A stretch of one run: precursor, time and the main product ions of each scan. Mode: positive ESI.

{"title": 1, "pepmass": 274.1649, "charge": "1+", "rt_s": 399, "data": [[207.1017,100],[179.1068,83],[239.1279,53],[111.0441,38],[163.0755,35],[161.0962,32],[135.0805,12],[189.0910,10],[137.0598,7],[143.0856,7],[107.0856,6],[133.1012,6],[225.1123,3]]}

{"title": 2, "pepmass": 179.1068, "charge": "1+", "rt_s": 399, "data": [[111.0442,100],[179.1069,97],[161.0963,65],[133.1014,42],[143.0857,41],[137.0600,34],[119.0857,27],[105.0700,25],[105.0337,22],[91.0544,15],[107.0857,13],[151.1119,13],[106.0370,12],[147.0442,12],[81.0700,10],[83.0494,8],[93.0701,8],[137.0961,7],[109.0649,7],[128.0623,7],[151.0757,7],[161.0603,6],[133.0648,6],[147.0807,6],[95.0491,6],[95.0856,5],[123.0807,5],[121.0649,5]]}

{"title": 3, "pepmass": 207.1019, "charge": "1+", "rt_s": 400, "data": [[135.0806,100],[107.0857,78],[163.0756,58],[111.0442,49],[161.0963,43],[133.1013,28],[105.0700,27],[165.1277,25],[143.0857,24],[137.0599,24],[147.1171,24],[147.0807,24],[119.0856,21],[207.1011,19],[189.1274,17],[179.1068,16],[91.0543,15],[149.0235,12],[189.0914,12],[133.0650,11],[149.0964,10],[123.0806,10],[93.0701,9],[151.0757,9],[111.0805,9],[81.0702,9],[161.1328,8],[121.1014,8]]}

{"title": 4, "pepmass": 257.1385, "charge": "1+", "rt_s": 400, "data": [[179.1069,100],[207.1019,84],[111.0442,57],[163.0756,51],[161.0963,49],[135.0806,28],[137.0598,17],[133.1013,16],[239.1278,16],[189.0910,15],[143.0859,14],[107.0857,14],[119.0856,11],[165.0549,8],[105.0700,8],[165.0913,8],[151.1120,7],[81.0702,7],[95.0855,7],[137.0963,7],[93.0700,7],[147.0807,6],[123.0803,6],[91.0543,6],[197.1173,6],[109.0648,6],[225.1122,6],[151.0756,6]]}

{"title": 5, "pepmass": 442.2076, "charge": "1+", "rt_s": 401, "data": [[407.1697,100],[393.1556,95],[347.1496,94],[375.1444,91],[287.1278,81],[329.1385,79],[379.1760,69],[361.1655,67],[301.1433,65],[333.1335,64],[315.1227,59],[389.1559,56],[269.1175,54],[365.1601,53],[425.1870,49],[357.1333,48],[273.1120,47],[227.1072,46],[255.1023,44],[297.1125,44],[241.1224,42],[259.1327,39],[99.0443,38],[347.1122,38],[245.1171,38],[283.1329,37],[255.1398,37],[319.1517,37]]}

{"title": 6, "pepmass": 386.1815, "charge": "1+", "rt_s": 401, "data": [[337.1283,100],[99.0442,94],[351.1440,79],[291.1227,78],[85.0286,75],[319.1178,65],[147.1171,61],[369.1523,58],[95.0857,53],[323.1492,52],[245.1174,52],[231.1024,52],[273.1127,51],[351.1812,47],[259.0976,47],[309.1331,43],[277.1071,41],[193.1223,41],[319.1543,39],[263.1281,37],[203.1074,36],[333.1702,35],[259.1332,35],[305.1385,34],[337.1658,34],[273.1487,34],[217.0863,33],[301.1437,33]]}

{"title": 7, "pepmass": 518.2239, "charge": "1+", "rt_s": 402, "data": [[171.0654,100],[149.0235,84],[207.0654,51],[265.1072,48],[113.0234,30],[277.1281,18],[175.0607,8],[157.0499,7],[189.0550,5],[483.1873,5],[89.0600,4],[425.1433,4],[159.0658,4],[447.3476,3],[193.0505,3],[85.0286,3]]}

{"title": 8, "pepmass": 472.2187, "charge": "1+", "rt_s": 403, "data": [[437.1833,100],[377.1627,91],[359.1494,89],[405.1541,84],[129.0912,79],[423.1694,75],[327.1227,68],[363.1447,68],[299.1276,67],[345.1333,64],[387.1412,57],[447.3474,57],[303.1221,54],[419.1655,54],[373.1261,51],[331.1543,49],[317.1390,46],[285.1120,46],[257.1169,43],[391.1336,42],[229.1234,39],[373.1670,39],[391.1830,39],[119.0853,39],[341.1387,38],[109.0646,38],[271.0972,38],[229.0877,37]]}

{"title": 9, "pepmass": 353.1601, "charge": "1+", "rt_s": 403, "data": [[353.1583,100],[275.1278,60],[215.1076,57],[243.1016,48],[229.1229,48],[187.1123,47],[335.1492,46],[119.0857,45],[257.1180,45],[247.1329,45],[261.1118,43],[173.0962,42],[161.0964,40],[293.1390,39],[145.1015,39],[201.0913,39],[321.1354,39],[133.1014,37],[303.1225,37],[233.1168,35],[219.1017,34],[159.0806,33],[243.1382,32],[171.1168,32],[177.0912,31],[123.0806,31],[147.0807,31],[105.0701,31]]}

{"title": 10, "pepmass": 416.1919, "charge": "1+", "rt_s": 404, "data": [[321.1332,100],[367.1389,100],[99.0442,98],[349.1283,81],[289.1073,75],[381.1512,70],[163.1485,69],[339.1445,62],[307.1176,61],[261.1121,59],[303.1223,57],[349.1650,56],[243.1020,55],[149.0235,54],[121.1013,54],[95.0856,50],[335.1126,50],[201.0914,50],[81.0700,49],[215.1070,47],[303.1586,44],[247.0965,43],[271.0965,43],[353.1597,42],[381.1974,42],[289.1432,41],[229.0872,41],[275.1281,40]]}

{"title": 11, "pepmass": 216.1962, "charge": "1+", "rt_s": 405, "data": [[163.1483,100],[181.1588,51],[83.0857,49],[97.1013,37],[107.0856,33],[81.0701,31],[121.1013,26],[95.0856,22],[198.1854,21],[97.0649,17],[111.0805,16],[125.0962,15],[93.0700,14],[135.1169,10],[109.1013,10],[123.1169,9],[216.1960,8],[139.1119,7],[114.0914,7],[100.0758,7],[85.0650,6],[79.0544,5],[199.1697,4],[111.1169,4],[115.0754,4],[86.0602,4],[139.1482,4],[85.1013,4]]}

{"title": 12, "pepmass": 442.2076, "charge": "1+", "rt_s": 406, "data": [[407.1705,100],[393.1561,97],[375.1443,90],[347.1492,89],[329.1387,70],[99.0442,66],[315.1226,64],[287.1280,63],[301.1436,59],[333.1333,58],[365.1601,51],[379.1779,51],[425.1825,48],[357.1332,44],[269.1169,43],[361.1644,40],[255.1032,40],[297.1123,40],[361.1299,39],[241.1233,39],[283.1334,39],[215.1076,38],[273.1125,38],[389.1563,37],[245.1172,36],[319.1545,35],[227.1082,35],[229.1229,35]]}

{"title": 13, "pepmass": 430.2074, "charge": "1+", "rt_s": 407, "data": [[363.1444,100],[381.1569,92],[99.0442,90],[317.1386,83],[335.1491,79],[303.1224,74],[395.1710,71],[257.1181,61],[285.1121,61],[275.1281,58],[321.1336,57],[345.1336,53],[349.1283,52],[215.1073,50],[289.1436,49],[229.1230,45],[289.1072,45],[349.1664,45],[243.1023,44],[367.1772,43],[377.1591,40],[353.1610,39],[261.1121,38],[335.1121,38],[381.1100,37],[293.1384,37],[119.0857,37],[331.1205,37]]}

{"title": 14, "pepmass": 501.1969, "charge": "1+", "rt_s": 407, "data": [[171.0655,100],[149.0236,55],[113.0235,43],[247.1179,21],[295.1173,18],[89.0599,13],[207.0655,12],[189.0760,10],[157.0498,10],[103.0390,8],[85.0285,4],[189.0552,4],[210.1493,3]]}

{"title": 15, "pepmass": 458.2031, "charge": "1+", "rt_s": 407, "data": [[363.1420,100],[391.1352,82],[423.1610,82],[409.1463,74],[303.1207,67],[331.1158,65],[178.1591,59],[99.0443,58],[345.1317,56],[317.1371,50],[349.1266,50],[285.1109,49],[87.0442,49],[89.0601,46],[271.0966,46],[257.1178,45],[359.1125,44],[377.1205,43],[173.0958,42],[405.1447,39],[331.1530,39],[313.1420,38],[313.1051,38],[373.1680,37],[377.1612,36],[405.1902,36],[381.1560,36],[359.1493,36]]}

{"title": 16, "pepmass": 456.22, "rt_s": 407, "data": [[389.1624,100],[343.1548,86],[407.1794,83],[361.1285,72],[407.1326,65],[329.1383,64],[283.1328,64],[403.1740,60],[315.1594,60],[269.1174,59],[301.1435,58],[361.1657,58],[421.1935,54],[287.1281,50],[315.1226,50],[333.1331,50],[447.3482,47],[371.1516,47],[119.0857,47],[421.1464,46],[375.1811,46],[375.1436,45],[311.1276,45],[389.1141,44],[301.1075,44],[241.1237,42],[255.1385,41],[99.0442,40]]}

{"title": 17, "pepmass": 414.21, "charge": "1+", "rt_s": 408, "data": [[379.1754,100],[347.1495,89],[365.1604,83],[301.1434,74],[319.1542,67],[99.0442,66],[133.1013,66],[333.1699,65],[287.1277,60],[361.1651,60],[319.1176,55],[259.1329,52],[365.1222,52],[305.1383,51],[397.1937,47],[379.1370,46],[273.1125,45],[337.1275,43],[259.0970,43],[273.1447,43],[277.1076,42],[241.1228,42],[329.1387,40],[107.0855,39],[347.1122,38],[151.1117,38],[337.1656,37],[245.1174,37]]}

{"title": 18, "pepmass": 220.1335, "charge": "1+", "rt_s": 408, "data": [[105.0700,100],[188.1071,68],[220.1331,33],[122.0965,8],[160.1114,4]]}

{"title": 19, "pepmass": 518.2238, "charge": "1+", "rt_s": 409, "data": [[149.0235,100],[171.0654,93],[157.0498,52],[113.0234,34],[207.0655,31],[247.1178,28],[295.1174,22],[89.0599,13],[189.0758,11],[175.0603,9],[103.0391,8],[201.0759,6],[189.0549,5],[193.0497,5],[425.1446,5],[483.1870,4],[87.0442,4],[277.1288,4],[215.0915,4],[161.0600,3]]}

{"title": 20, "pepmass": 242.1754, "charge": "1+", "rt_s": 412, "data": [[181.1225,100],[111.0442,54],[163.1120,23],[135.1169,18],[145.1013,13],[125.0599,11],[107.0857,8],[206.1543,8],[224.1649,7],[135.0806,6],[95.0856,6],[153.1276,5],[164.1071,4],[139.0755,3],[93.0700,3]]}

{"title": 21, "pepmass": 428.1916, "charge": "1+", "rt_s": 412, "data": [[379.1360,100],[361.1278,89],[333.1331,88],[393.1490,84],[99.0442,74],[393.1997,71],[315.1588,68],[273.1127,67],[351.1443,64],[301.1071,63],[319.1174,62],[361.1658,60],[379.1829,55],[287.1280,54],[365.1598,54],[343.1545,54],[301.1438,52],[411.1607,51],[333.1702,51],[315.1227,50],[375.1826,48],[347.1485,44],[319.1545,44],[231.1021,42],[227.1082,42],[203.1073,42],[305.1389,40],[255.1029,39]]}

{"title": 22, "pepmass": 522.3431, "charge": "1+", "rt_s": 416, "data": [[522.3436,100],[110.0966,47],[504.3332,18],[434.3269,13],[416.3167,7],[486.3254,5],[93.0699,4],[81.0701,4],[109.0649,3],[91.0543,2],[105.0701,2],[107.0857,2],[99.0441,2],[119.0858,2],[95.0494,2],[95.0858,2],[131.0857,2],[79.0544,2],[121.0650,2],[81.0337,2],[145.1018,2],[447.3499,2],[123.0809,1],[121.1012,1],[82.0655,1],[135.0807,1]]}

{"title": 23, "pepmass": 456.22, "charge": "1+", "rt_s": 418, "data": [[421.1909,100],[389.1628,91],[361.1650,88],[343.1543,78],[301.1436,67],[407.1772,65],[315.1593,64],[329.1386,58],[379.1805,52],[403.1728,49],[407.1325,47],[371.1493,44],[447.3473,44],[329.1021,42],[315.1230,42],[311.1281,42],[259.1329,42],[361.1275,41],[357.1338,41],[283.1328,41],[301.1070,41],[347.1167,40],[273.1124,40],[439.2065,40],[333.1335,38],[347.1465,38],[393.1976,37],[379.1345,36]]}

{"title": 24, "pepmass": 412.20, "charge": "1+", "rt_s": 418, "data": [[133.1014,100],[363.1441,99],[377.1591,99],[395.1698,88],[317.1383,85],[345.1335,74],[99.0441,61],[335.1487,60],[331.1538,60],[151.1121,60],[299.1277,60],[271.1332,59],[93.0699,59],[257.1173,56],[349.1645,53],[377.1977,53],[285.1121,51],[107.0857,46],[359.1862,46],[303.1220,45],[243.1384,44],[275.1279,43],[229.1225,39],[273.1484,39],[363.1821,39],[359.1484,38],[299.1638,38],[345.1703,37]]}

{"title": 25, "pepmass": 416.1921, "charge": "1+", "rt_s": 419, "data": [[367.1386,100],[321.1335,90],[349.1282,72],[307.1174,66],[289.1073,64],[99.0442,63],[261.1125,60],[381.1967,46],[349.1654,46],[279.1227,46],[303.1223,45],[275.1281,43],[381.1491,43],[303.1584,43],[335.1122,42],[229.0869,42],[201.0916,41],[215.1066,41],[339.1440,41],[289.1436,38],[229.1225,38],[335.1494,37],[331.1546,37],[317.1021,37],[81.0702,37],[353.1585,37],[271.0976,36],[243.1017,36]]}

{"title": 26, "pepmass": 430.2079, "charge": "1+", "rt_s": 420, "data": [[398.1351,100],[299.1026,92],[327.0978,73],[381.1569,10],[221.0711,8],[335.1492,8],[303.1224,7],[363.1445,7],[317.1381,7],[321.1335,6],[213.0661,6],[257.1173,6],[275.1280,6],[395.1731,5],[99.0443,5],[243.1016,5],[338.1134,5],[321.0969,5],[331.1183,5],[353.1621,4],[261.1119,4],[352.1288,4],[233.1169,4],[271.0972,4],[349.1275,4],[285.1124,4],[303.0863,4],[289.1074,4]]}

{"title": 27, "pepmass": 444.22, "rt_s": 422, "data": [[377.1621,100],[99.0441,79],[317.1385,70],[349.1279,65],[409.1933,64],[335.1172,61],[395.1261,60],[395.1770,60],[349.1654,60],[359.1493,59],[317.1019,59],[331.1537,56],[271.1335,56],[299.1274,55],[335.1447,55],[289.1126,54],[303.1227,52],[289.1439,52],[261.1125,51],[257.1177,51],[363.1444,49],[345.1330,49],[229.0870,44],[377.1145,44],[409.1469,42],[107.0858,41],[391.1756,41],[285.1486,39]]}

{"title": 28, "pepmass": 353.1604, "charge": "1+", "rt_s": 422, "data": [[353.1578,100],[215.1075,92],[275.1278,85],[173.0964,70],[243.1020,68],[229.1226,64],[261.1112,63],[201.0913,60],[233.1172,58],[187.1124,58],[321.1336,56],[145.1014,54],[257.1173,52],[219.1023,52],[303.1227,52],[159.1173,52],[119.0858,50],[161.0962,49],[247.1335,48],[171.1170,47],[293.1391,46],[95.0856,45],[135.0805,45],[191.1068,45],[243.1384,44],[335.1476,44],[205.1231,44],[203.1063,43]]}

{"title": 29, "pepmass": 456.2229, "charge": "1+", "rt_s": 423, "data": [[389.1607,100],[407.1768,80],[361.1658,78],[421.1893,77],[343.1541,70],[329.1388,61],[283.1328,60],[301.1435,54],[315.1221,52],[149.0239,48],[361.1284,48],[407.1312,47],[447.3460,47],[311.1279,45],[347.1499,45],[273.1123,42],[287.1282,42],[315.1593,41],[269.1171,41],[375.1829,40],[403.1704,40],[375.1468,40],[255.1383,39],[333.1331,39],[207.0652,38],[201.0916,38],[229.1232,37],[95.0857,37]]}

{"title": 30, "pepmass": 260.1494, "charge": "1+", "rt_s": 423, "data": [[137.0597,100],[179.0703,91],[211.0965,36],[151.0754,8],[197.0809,4]]}

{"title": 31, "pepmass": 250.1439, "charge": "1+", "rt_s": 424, "data": [[250.1435,100],[190.1228,37],[97.0649,17],[162.0914,9],[134.0965,8],[162.1279,7],[191.1306,6],[172.1120,4],[176.1068,2],[94.0652,2],[148.1121,2],[232.1296,2],[218.1176,1]]}

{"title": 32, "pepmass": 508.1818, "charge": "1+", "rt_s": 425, "data": [[149.0236,100],[193.0498,65],[89.0599,31],[237.0760,15],[473.1440,6],[281.1019,6]]}

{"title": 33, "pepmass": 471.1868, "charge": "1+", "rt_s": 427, "data": [[171.0655,100],[149.0236,65],[113.0234,43],[207.0655,32],[265.1070,26],[247.1178,17],[103.0391,8],[189.0760,7]]}

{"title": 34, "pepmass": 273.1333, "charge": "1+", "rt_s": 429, "data": [[163.0756,100],[95.0858,88],[135.0806,86],[121.0650,77],[181.0865,74],[107.0856,74],[177.0912,64],[241.1068,62],[93.0699,57],[223.0969,56],[195.1019,56],[155.0707,50],[123.0807,48],[205.0858,39],[167.1070,38],[139.0753,35],[81.0702,34],[149.0600,33],[153.0914,31],[119.0852,29],[111.0803,28],[209.0818,27],[145.0651,26],[173.0602,26],[213.0914,25],[213.1281,24],[191.0704,24],[167.0714,23]]}

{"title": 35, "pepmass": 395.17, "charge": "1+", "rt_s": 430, "data": [[395.1693,100],[171.0655,76],[113.0234,52],[257.1177,48],[271.1331,43],[299.1643,40],[299.1280,39],[229.1228,39],[285.1122,39],[335.1490,38],[317.1389,38],[345.1332,34],[239.1069,33],[173.0962,33],[215.1075,32],[211.1127,32],[119.0858,32],[243.1020,32],[99.0444,31],[145.1011,31],[171.1167,31],[157.1010,30],[303.1223,30],[377.1550,30],[189.0914,30],[363.1432,29],[109.0650,29],[133.1016,29]]}

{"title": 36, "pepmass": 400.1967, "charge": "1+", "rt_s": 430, "data": [[305.1378,100],[351.1439,100],[333.1328,86],[365.1592,79],[287.1276,66],[259.1331,55],[383.1706,53],[245.1172,52],[273.1121,49],[323.1492,49],[291.1225,47],[319.1538,44],[333.1700,44],[337.1643,40],[241.1204,38],[277.1432,35],[263.1278,34],[199.1124,34],[319.1172,33],[119.0856,33],[227.1072,33],[99.0443,33],[231.1026,32],[347.1512,32],[347.1853,31],[365.1970,31],[315.1221,31],[217.1230,31]]}

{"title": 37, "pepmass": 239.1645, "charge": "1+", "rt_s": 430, "data": [[123.0806,100],[119.0857,42],[239.1634,41],[179.1068,38],[121.1014,35],[161.0964,31],[133.1013,30],[221.1538,29],[207.1020,26],[147.0807,23],[147.1171,21],[105.0701,20],[107.0857,20],[101.0599,19],[95.0856,18],[161.1327,18],[165.0912,18],[189.0914,17],[163.0754,17],[193.1224,16],[193.1589,16],[105.0337,15],[97.0650,15],[221.1180,15],[181.1224,15],[137.0965,15],[93.0701,15],[179.0704,14]]}

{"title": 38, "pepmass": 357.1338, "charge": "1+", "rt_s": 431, "data": [[223.0757,100],[149.0235,98],[103.0543,40],[205.0653,37],[195.0807,32],[89.0599,29],[209.0601,15],[251.0702,7],[219.1021,5],[121.0649,5],[247.0956,5],[187.0755,4],[279.1224,4],[191.1068,3],[265.1071,3],[177.0911,3],[159.0803,3],[205.0855,3]]}

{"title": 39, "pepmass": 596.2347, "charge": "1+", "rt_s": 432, "data": [[149.0236,100],[89.0599,32],[193.0498,28],[473.1447,20],[281.1021,14],[237.0756,11],[133.0862,5]]}

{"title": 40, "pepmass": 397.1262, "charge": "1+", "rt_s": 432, "data": [[397.1245,100],[301.1415,17],[129.0525,17],[287.1260,17],[119.0856,13],[277.0667,12],[319.1522,12],[241.1230,12],[347.1476,12],[259.1326,12],[231.1022,12],[273.1471,11],[199.1127,11],[171.1170,11],[189.0914,11],[305.1366,10],[145.1012,10],[379.1734,10],[269.1157,10],[213.1276,10],[173.0965,10],[161.0964,10],[99.0440,10],[109.0649,10],[227.1077,9],[157.1008,9],[215.1072,9],[107.0855,9]]}

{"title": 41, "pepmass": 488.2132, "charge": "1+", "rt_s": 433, "data": [[171.0653,100],[149.0234,55],[207.0653,40],[113.0233,33],[247.1177,26],[265.1070,21],[189.0758,8],[103.0390,6],[215.0914,3],[453.1748,3]]}

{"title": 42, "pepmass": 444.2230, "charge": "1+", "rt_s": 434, "data": [[377.1615,100],[99.0442,93],[317.1388,89],[395.1764,81],[409.1920,78],[349.1652,74],[395.1249,72],[299.1274,66],[363.1447,64],[149.0239,61],[367.1384,57],[303.1228,56],[271.1326,56],[331.1537,56],[275.0915,55],[289.1432,55],[349.1281,53],[173.0960,53],[289.1073,52],[257.1183,50],[229.1231,49],[215.1080,48],[205.0859,48],[391.1737,48],[345.1342,47],[243.1019,47],[359.1496,47],[233.1154,46]]}

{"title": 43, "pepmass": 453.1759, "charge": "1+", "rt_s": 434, "data": [[171.0655,100],[113.0234,66],[149.0233,6],[85.0286,6],[103.0389,5],[247.1162,5],[87.0442,5],[207.0648,4],[161.0809,3],[447.3465,3],[109.0648,3]]}

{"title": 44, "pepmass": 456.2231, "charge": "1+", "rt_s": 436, "data": [[407.1761,100],[329.1386,100],[421.1882,99],[389.1597,98],[361.1653,94],[343.1545,80],[287.1279,77],[301.1435,76],[199.1122,75],[269.1169,73],[99.0442,66],[347.1492,65],[283.1330,60],[357.1332,60],[259.1322,60],[241.1222,59],[227.1074,58],[149.0237,54],[297.1119,51],[207.0654,51],[361.1269,49],[273.1127,49],[407.1316,49],[315.1590,49],[301.1068,49],[117.0548,49],[245.1162,48],[371.1466,47]]}

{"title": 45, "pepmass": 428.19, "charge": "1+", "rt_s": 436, "data": [[379.1349,100],[393.1984,84],[333.1700,78],[315.1593,76],[361.1674,75],[102.0551,73],[301.1070,69],[393.1461,68],[91.0543,66],[379.1833,63],[143.0858,63],[165.0915,62],[343.1544,62],[361.1270,62],[351.1442,61],[368.1729,59],[333.1330,59],[319.1176,59],[273.1121,58],[347.1847,57],[131.0858,55],[99.0442,55],[119.0856,53],[129.0700,52],[305.1382,52],[287.1277,51],[81.0701,51],[105.0700,51]]}

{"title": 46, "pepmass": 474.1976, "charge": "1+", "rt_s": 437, "data": [[149.0236,100],[189.0760,42],[207.0656,33],[193.0499,18],[251.0915,11],[439.1590,10],[129.0548,6],[145.0499,4],[75.0444,4],[101.0599,3]]}

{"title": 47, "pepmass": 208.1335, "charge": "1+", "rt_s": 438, "data": [[208.1335,100],[135.0442,77],[84.9599,31],[143.9970,10],[100.0758,10],[150.0270,10],[125.9865,5],[102.9704,5],[149.0236,4]]}

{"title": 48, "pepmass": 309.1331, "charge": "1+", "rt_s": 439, "data": [[231.1020,100],[291.1231,66],[197.0811,57],[217.0864,56],[263.1280,48],[199.0757,44],[259.0967,44],[195.1018,39],[309.1326,27],[189.0913,24],[227.0708,24],[247.0966,23],[249.1124,23],[203.1069,23],[277.1072,19],[273.1127,19],[241.0863,18],[171.0805,17],[213.0914,16],[221.0815,15],[143.0858,14],[195.0655,14],[175.0756,13],[245.1175,13],[189.0551,13],[179.0706,12],[235.0967,12],[203.0707,11]]}

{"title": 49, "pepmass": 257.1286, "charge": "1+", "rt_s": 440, "data": [[257.1304,100],[229.1343,62],[242.1055,58],[228.0893,39],[229.0988,35],[212.1074,19],[119.0858,18],[165.0915,18],[179.1070,16],[147.0807,15],[95.0856,15],[137.0960,14],[193.0865,14],[123.0806,14],[200.0941,13],[105.0699,13],[151.0756,13],[109.1013,12],[197.1174,12],[207.1022,12],[81.0702,12],[109.0649,12],[107.0856,11],[137.0598,10],[201.1398,10],[225.1125,10],[133.1013,10],[93.0700,9]]}

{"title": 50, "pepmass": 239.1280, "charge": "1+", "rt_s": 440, "data": [[105.0337,100],[163.0757,84],[179.1069,15],[161.0963,9],[133.1014,8],[207.1018,7],[119.0857,7],[221.1537,4],[107.0857,4],[239.1272,4],[147.0809,4],[91.0544,4],[105.0700,4],[179.0709,4],[189.0914,3],[121.1013,3]]}

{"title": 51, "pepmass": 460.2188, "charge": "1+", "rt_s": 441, "data": [[85.0287,100],[411.1665,66],[333.1343,64],[393.1539,59],[365.1614,55],[99.0443,55],[301.1073,53],[425.1815,53],[273.1129,50],[361.1289,45],[305.1388,41],[447.3454,41],[351.1454,41],[245.1180,41],[379.1391,40],[347.1501,40],[375.1434,38],[315.1228,37],[227.1091,37],[109.0649,37],[319.1204,35],[231.1022,33],[259.0974,33],[95.0491,33],[291.1236,33],[181.0861,31],[135.0810,30],[107.0859,30]]}

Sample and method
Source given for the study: environmental samples
Acquired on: Q Exactive
Study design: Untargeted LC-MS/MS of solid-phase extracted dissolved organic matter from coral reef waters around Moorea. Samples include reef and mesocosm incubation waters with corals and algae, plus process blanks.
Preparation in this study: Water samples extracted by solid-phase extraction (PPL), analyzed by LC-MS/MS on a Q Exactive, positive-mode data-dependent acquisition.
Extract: solid-phase extraction (PPL)
Material: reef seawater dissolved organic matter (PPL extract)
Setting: coral reef, Moorea
Title: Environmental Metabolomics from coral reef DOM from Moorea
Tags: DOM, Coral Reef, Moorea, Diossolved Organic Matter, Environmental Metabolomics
